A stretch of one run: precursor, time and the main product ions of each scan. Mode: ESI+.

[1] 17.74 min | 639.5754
314.1838  14%; 339.2774  73%; 340.2547  42%; 350.9524  6%; 502.9710  48%; 504.0358  7%; 513.0881  21%; 570.8030  66%; 571.7116  40%; 580.5101  7%; 581.0504  8%; 592.7823  12%; 598.1452  11%; 604.4587  85%; 622.3882  100%; 624.4150  8%

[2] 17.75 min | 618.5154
255.2267  5%; 294.7749  5%; 305.1877  18%; 306.2906  13%; 313.3665  22%; 314.3694  14%; 335.1476  26%; 336.3000  31%; 339.2853  30%; 340.2450  36%; 361.1350  100%; 362.2568  68%; 549.8146  18%; 550.8525  12%; 571.6185  24%; 573.2274  40%

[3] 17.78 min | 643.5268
305.1994  20%; 339.3181  45%; 359.2427  14%; 361.3301  100%; 506.6115  9%; 574.7906  18%

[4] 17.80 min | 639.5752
265.3258  5%; 312.3564  10%; 339.3080  41%; 340.4139  45%; 341.3593  13%; 361.4009  6%; 375.2227  6%; 417.2222  5%; 435.0488  6%; 502.8833  29%; 570.2312  5%; 570.9078  45%; 604.1787  64%; 604.7028  58%; 621.6837  4%; 622.5539  100%

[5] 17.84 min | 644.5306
244.1383  12%; 248.0407  8%; 305.3346  35%; 306.1401  9%; 338.4103  30%; 339.4044  8%; 340.4099  66%; 359.2547  31%; 360.2054  46%; 361.3568  97%; 362.3314  100%; 476.9148  16%; 481.2313  7%; 508.9934  14%; 575.8141  34%; 576.6731  44%; 597.7687  8%; 602.5502  22%; 627.2673  41%

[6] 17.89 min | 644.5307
305.0973  12%; 339.2566  40%; 340.3639  66%; 342.4101  7%; 359.1668  28%; 361.2355  100%; 362.3025  81%; 468.9091  4%; 508.0554  7%; 508.8745  15%; 567.9571  7%; 575.7338  28%; 576.6046  24%; 583.9094  21%; 597.5005  5%; 625.6840  7%; 626.2243  6%; 627.5344  32%

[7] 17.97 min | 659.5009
305.0909  6%; 355.2534  49%; 487.3485  38%; 489.7162  25%; 493.4546  5%; 499.1818  5%; 515.4279  67%; 522.8442  75%; 532.7621  14%; 554.5455  6%; 559.3126  18%; 590.9977  100%; 591.8600  17%; 601.7273  5%; 631.9601  11%; 641.6750  12%; 642.3786  75%

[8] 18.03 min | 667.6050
284.0909  4%; 310.3476  31%; 312.3838  45%; 327.2075  41%; 383.1695  100%; 582.7273  4%; 584.8587  11%; 597.9512  9%; 598.8740  68%; 599.8526  57%; 650.0007  12%

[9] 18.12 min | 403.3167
189.9700  17%; 232.8624  5%; 241.0025  9%; 266.0023  8%; 266.9570  57%; 276.9565  17%; 284.3373  31%; 291.3245  5%; 299.2223  4%; 317.8246  5%; 328.9690  10%; 334.8454  100%; 342.8716  5%; 345.1097  9%; 358.7782  6%; 384.9809  18%; 386.3182  4%

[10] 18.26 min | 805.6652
340.4132  12%; 343.1818  5%; 654.6823  12%; 668.7523  19%; 728.7719  13%; 736.6414  100%; 760.5547  23%; 764.5967  15%; 773.6364  5%; 788.3158  13%

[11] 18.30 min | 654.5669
327.3611  5%; 355.1707  38%; 465.3509  84%; 493.3373  100%; 637.2421  16%

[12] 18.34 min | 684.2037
266.9927  6%; 340.9920  32%; 355.0664  17%; 428.9291  100%

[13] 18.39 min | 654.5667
355.2124  45%; 437.4150  4%; 465.2932  94%; 493.3212  100%; 637.3863  22%

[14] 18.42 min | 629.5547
327.2755  9%; 328.2996  16%; 355.3290  5%; 356.3733  5%; 439.3557  6%; 440.4385  13%; 467.2933  27%; 468.4163  100%; 492.7908  5%; 560.7962  6%

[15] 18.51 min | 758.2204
221.2161  6%; 265.1104  7%; 281.0072  100%; 298.3515  5%; 340.9294  20%; 355.1023  9%; 415.0082  6%; 428.8620  28%; 502.8238  41%; 740.5172  9%

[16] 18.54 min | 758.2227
249.0487  5%; 265.0967  5%; 280.9763  100%; 298.6835  7%; 341.0233  15%; 355.0769  8%; 415.0282  7%; 428.9911  29%; 502.9798  36%; 740.5178  5%

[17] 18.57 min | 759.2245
221.1215  5%; 249.0797  4%; 265.0116  12%; 267.0964  6%; 280.9887  100%; 281.9978  61%; 299.7425  5%; 341.0002  15%; 342.0753  10%; 355.0718  10%; 356.2065  5%; 414.9843  5%; 428.9396  19%; 430.0580  26%; 502.3632  4%; 502.9045  23%; 503.9415  29%; 741.5430  4%

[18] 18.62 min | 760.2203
266.9894  7%; 281.0191  100%; 282.0008  44%; 283.0378  56%; 298.8085  7%; 341.0106  16%; 342.0638  10%; 343.0327  9%; 355.1520  4%; 357.0050  4%; 415.0249  6%; 416.9320  6%; 429.0562  21%; 430.0490  14%; 430.9966  19%; 502.8568  20%; 503.8861  16%; 504.9868  46%

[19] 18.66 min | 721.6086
459.0434  13%; 571.2227  8%; 584.7615  33%; 594.9511  25%; 639.8008  22%; 652.6169  100%; 653.7671  30%; 685.9478  12%

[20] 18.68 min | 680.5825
263.1960  6%; 383.2248  69%; 437.4716  7%; 463.2770  67%; 491.4198  19%; 519.3948  100%; 612.6135  6%; 663.3015  7%

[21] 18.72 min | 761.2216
222.1443  6%; 251.0473  4%; 265.1209  5%; 265.9949  7%; 266.9957  14%; 268.9944  5%; 280.9890  100%; 282.0054  95%; 282.9932  85%; 284.0092  31%; 298.8051  13%; 327.1467  4%; 341.0388  11%; 342.0038  13%; 342.9975  17%; 344.0139  10%; 356.0806  7%; 416.1558  7%; 417.1929  6%; 428.9141  8%; 429.9099  25%; 430.9654  26%; 431.9681  26%; 433.4447  5%; 503.9630  24%; 504.8682  44%; 506.0181  50%; 507.4171  6%; 533.4034  9%; 599.6030  5%; 617.6333  6%; 624.6024  13%; 692.1682  10%; 692.8214  11%; 743.5963  12%

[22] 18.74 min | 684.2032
266.9903  4%; 281.1776  4%; 340.9478  29%; 354.9944  16%; 428.9704  100%

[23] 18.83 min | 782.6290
225.1823  4%; 237.1943  6%; 267.3204  7%; 293.3509  12%; 311.2718  19%; 437.3394  100%; 461.2811  41%; 463.3798  59%; 511.4117  13%; 585.7947  4%; 621.4134  44%; 713.7690  4%; 747.5901  6%; 765.5317  63%

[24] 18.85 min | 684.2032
281.0899  6%; 341.0561  35%; 354.9865  21%; 428.4485  5%; 428.9597  100%

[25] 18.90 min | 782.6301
201.1344  5%; 267.3045  6%; 283.2533  5%; 285.2992  6%; 287.2721  4%; 293.3152  11%; 311.2462  15%; 437.2793  100%; 461.3759  16%; 463.3413  30%; 511.3883  21%; 621.3568  26%; 713.7868  9%; 747.5348  8%; 765.5600  40%

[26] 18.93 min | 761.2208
184.0560  5%; 222.0457  7%; 267.0911  8%; 280.9832  100%; 282.1283  58%; 283.0041  75%; 284.0181  25%; 298.8776  8%; 300.1314  17%; 316.3442  4%; 341.0115  14%; 342.0833  11%; 342.9909  18%; 344.0217  9%; 355.2108  7%; 357.0940  8%; 417.0461  6%; 429.1721  16%; 430.0920  24%; 430.9885  28%; 431.9588  28%; 433.2615  9%; 462.4430  6%; 465.4975  5%; 502.9543  5%; 503.9460  21%; 504.8868  37%; 505.9957  56%; 533.3281  22%; 598.3850  5%; 599.5453  17%; 617.4507  15%; 624.7144  15%; 692.6102  18%; 715.0782  9%; 743.5118  63%

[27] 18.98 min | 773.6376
197.0767  22%; 220.2308  12%; 281.1858  23%; 293.7273  6%; 474.0000  7%; 526.5869  11%; 527.5455  5%; 545.5455  6%; 629.0519  21%; 636.7670  100%; 646.8552  13%; 661.7699  10%; 686.9091  5%; 690.7273  6%; 702.9570  10%; 704.7334  22%; 705.9564  17%; 727.3636  6%

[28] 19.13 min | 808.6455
201.1187  6%; 269.2259  5%; 311.2728  8%; 463.2948  100%; 487.4013  10%; 511.4187  10%; 647.4806  20%; 791.5264  34%

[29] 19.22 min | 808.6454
201.2129  8%; 269.2704  5%; 293.2549  9%; 311.2603  10%; 463.2740  100%; 465.3916  6%; 487.3615  12%; 511.4168  11%; 573.5326  4%; 647.4821  22%; 773.5118  8%; 791.4615  38%

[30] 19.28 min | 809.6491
271.3067  6%; 293.1403  11%; 294.1953  8%; 311.3744  7%; 312.2420  7%; 463.3901  80%; 464.3055  100%; 487.4064  14%; 488.4438  12%; 511.2775  7%; 512.3822  14%; 529.6037  5%; 553.4333  14%; 648.6144  15%; 672.5458  4%; 740.6953  7%; 764.4535  4%; 774.7133  6%; 792.6076  52%

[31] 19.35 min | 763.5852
311.2687  6%; 327.2286  7%; 459.4449  22%; 461.3661  8%; 463.3914  7%; 483.3818  31%; 485.2817  54%; 487.3897  8%; 506.9529  4%; 509.4340  43%; 597.4231  12%; 619.4100  100%; 626.6938  12%; 694.7936  16%

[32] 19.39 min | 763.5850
283.0638  7%; 283.9706  7%; 437.3570  6%; 459.2880  24%; 463.2743  6%; 483.3565  13%; 485.3132  30%; 509.2859  40%; 597.4974  8%; 619.4433  100%; 694.7056  12%; 695.8187  6%

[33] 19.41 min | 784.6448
201.2508  8%; 269.2616  11%; 287.1844  17%; 337.2936  4%; 437.4538  4%; 463.2829  100%; 465.5368  8%; 485.2850  5%; 487.3128  15%; 513.3589  6%; 549.6085  7%; 623.4191  49%; 715.7073  5%; 749.6915  16%; 767.4959  79%

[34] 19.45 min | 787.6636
430.1304  10%; 466.1418  8%; 501.1445  8%; 511.3159  10%; 531.0543  9%; 533.5837  22%; 643.5570  65%; 650.6033  49%; 652.0428  9%; 660.7884  19%; 667.5955  11%; 718.6190  100%; 719.5385  12%; 728.8629  10%; 740.3135  12%; 769.7761  11%; 770.8547  32%

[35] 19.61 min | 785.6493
269.2393  15%; 287.1661  15%; 288.1927  12%; 337.2086  8%; 440.3575  8%; 463.2726  81%; 464.2942  90%; 465.3746  5%; 466.3550  4%; 487.3235  10%; 488.2936  14%; 623.4525  22%; 624.5251  44%; 716.6807  6%; 750.4864  8%; 767.5942  14%; 768.4878  100%

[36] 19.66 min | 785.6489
201.1878  6%; 269.2394  8%; 270.2538  5%; 287.2129  19%; 288.2672  7%; 311.3167  6%; 337.3184  6%; 439.3075  16%; 440.3969  15%; 463.3140  81%; 464.3157  71%; 465.4400  6%; 466.4401  8%; 487.3510  7%; 488.3956  10%; 623.3624  14%; 624.4683  41%; 750.6179  10%; 767.5161  17%; 768.4885  100%

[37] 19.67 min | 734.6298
437.2250  35%; 463.2787  71%; 465.3986  5%; 573.3688  100%; 699.5172  9%; 717.4521  55%

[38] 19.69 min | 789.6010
337.3110  6%; 461.3626  10%; 463.2351  8%; 485.2605  51%; 487.3303  4%; 509.2807  63%; 533.3798  21%; 623.5488  6%; 645.3951  100%

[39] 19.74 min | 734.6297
437.2412  36%; 439.3439  4%; 463.2875  65%; 465.3087  4%; 573.4036  100%; 699.4408  10%; 717.4156  45%

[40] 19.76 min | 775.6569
282.1818  5%; 371.0477  10%; 487.2727  5%; 510.6718  13%; 511.4059  13%; 533.3826  29%; 571.0399  12%; 581.6364  6%; 610.5839  12%; 619.5499  22%; 625.7796  11%; 631.5961  23%; 638.9440  100%; 639.7137  26%; 706.7259  67%; 707.6469  27%; 729.6785  11%; 747.8600  12%

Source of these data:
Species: Mus musculus
Instrument: LTQ-FT Thermo Scientific
This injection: method: TG positive mode LC-MS, LTQ ion trap; material: hepatocyte lipid droplets; treatment: fed normal chow diet; genotype: wild type
Data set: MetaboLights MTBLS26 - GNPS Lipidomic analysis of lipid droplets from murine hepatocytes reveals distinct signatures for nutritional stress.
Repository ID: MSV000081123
